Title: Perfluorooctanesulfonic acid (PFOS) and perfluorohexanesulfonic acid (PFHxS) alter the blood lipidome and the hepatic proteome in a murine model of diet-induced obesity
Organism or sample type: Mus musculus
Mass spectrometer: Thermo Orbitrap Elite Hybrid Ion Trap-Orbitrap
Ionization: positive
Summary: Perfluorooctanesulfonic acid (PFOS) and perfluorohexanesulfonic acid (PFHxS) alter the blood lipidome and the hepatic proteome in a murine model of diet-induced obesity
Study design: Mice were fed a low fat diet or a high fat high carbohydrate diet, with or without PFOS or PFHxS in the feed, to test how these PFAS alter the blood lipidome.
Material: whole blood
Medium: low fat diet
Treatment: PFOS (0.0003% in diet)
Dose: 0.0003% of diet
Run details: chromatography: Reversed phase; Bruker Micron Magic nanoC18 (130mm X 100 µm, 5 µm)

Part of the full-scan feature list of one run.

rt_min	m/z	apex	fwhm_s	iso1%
33.97	352.267	2.3e3	38	-
33.97	375.177	2.3e3	40	-
33.97	534.971	1.9e3	68	-
33.97	713.446	1.6e3	26	-
34.01	351.215	3.7e4	20	15
34.01	353.173	2.9e4	11	-
34.01	361.234	4.4e3	168	-
34.01	365.136	3.3e3	110	-
34.01	395.259	3.3e3	109	-
34.01	373.219	2.8e3	80	-
34.01	421.220	2.1e3	74	-
34.01	449.287	2.1e3	57	-
34.01	399.057	2.0e3	72	-
34.01	379.263	2.0e3	48	-
34.01	563.089	1.7e3	47	-
34.07	367.136	1.1e4	14	-
34.07	389.251	1.1e4	17	-
34.07	631.412	4.1e3	197	66
34.07	399.021	3.8e3	84	-
34.07	785.504	3.4e3	127	-
34.07	590.366	2.3e3	67	-
34.07	461.287	2.1e3	129	-
34.07	577.030	2.0e3	37	-
34.07	777.994	1.8e3	112	-
34.07	443.277	1.7e3	22	-
34.13	374.113	1.4e4	14	-
34.13	441.152	1.0e4	11	-
34.13	415.069	3.2e3	110	-
34.13	480.157	3.1e3	130	-
34.13	407.241	2.0e3	70	-
34.13	540.667	1.9e3	29	-
34.19	389.112	8.0e3	55	-
34.19	381.261	3.7e3	143	-
34.19	397.078	3.0e3	67	-
34.19	353.040	2.9e3	55	-
34.19	431.069	2.8e3	126	-
34.19	421.232	2.7e3	108	-
34.19	401.230	2.7e3	77	-
34.19	395.204	2.6e3	75	-
34.19	377.193	2.4e3	81	-
34.19	557.015	2.4e3	116	-
34.19	394.162	2.4e3	90	-
34.19	394.290	2.2e3	18	-
34.19	359.070	2.1e3	75	-
34.19	587.386	1.7e3	84	-
34.19	539.145	1.7e3	23	-
34.23	393.014	2.2e4	20	-
34.23	463.131	1.7e4	47	25
34.23	421.256	9.9e3	8	-
34.23	375.097	6.9e3	13	-
34.23	501.077	6.5e3	8	-
34.23	355.245	4.9e3	147	-
34.23	497.979	3.3e3	131	86
34.23	393.225	3.2e3	118	-
34.23	473.039	2.9e3	56	-
34.23	612.379	2.6e3	121	-
34.23	405.261	2.6e3	85	-
34.23	666.372	1.7e3	57	-
34.27	371.240	1.9e4	17	-
34.27	437.193	1.2e4	110	-
34.27	361.198	4.5e3	28	-
34.27	512.989	3.5e3	117	-
34.27	367.209	3.5e3	152	-
34.27	463.303	3.4e3	88	-
34.27	411.236	2.7e3	34	-
34.27	457.099	2.2e3	95	-
34.27	397.042	2.1e3	83	-
34.27	365.229	1.8e3	17	-
34.35	531.129	1.6e4	16	-
34.35	589.864	2.9e3	145	-
34.35	409.220	2.7e3	114	-
34.35	786.005	2.2e3	116	-
34.42	558.421	2.6e4	16	26
34.42	541.394	1.6e4	16	-
34.42	634.391	4.1e3	194	-
34.42	714.462	2.4e3	135	-
34.42	564.074	2.1e3	416	-
34.42	768.947	2.0e3	29	-
34.42	810.495	1.9e3	42	-
34.48	556.172	1.4e4	147	-
34.48	372.202	6.7e3	14	-
34.48	545.078	2.2e3	75	-
34.48	555.007	1.7e3	35	-
34.54	656.404	5.5e3	197	-
34.54	675.940	4.6e3	195	-
34.54	741.979	4.2e3	210	-
34.54	427.194	3.9e3	73	-
34.54	417.282	3.6e3	15	-
34.54	432.885	2.6e3	18	-
34.54	471.060	2.5e3	118	-
34.54	592.342	2.5e3	151	-
34.54	501.086	2.4e3	39	-
34.54	357.277	2.2e3	36	-
34.54	802.513	2.0e3	93	-
34.54	611.354	1.8e3	22	-
34.57	719.966	4.9e3	206	-
34.57	758.487	2.5e3	37	-
34.57	744.959	2.5e3	129	-
34.57	534.970	2.3e3	25	-
34.57	565.070	2.0e3	208	-
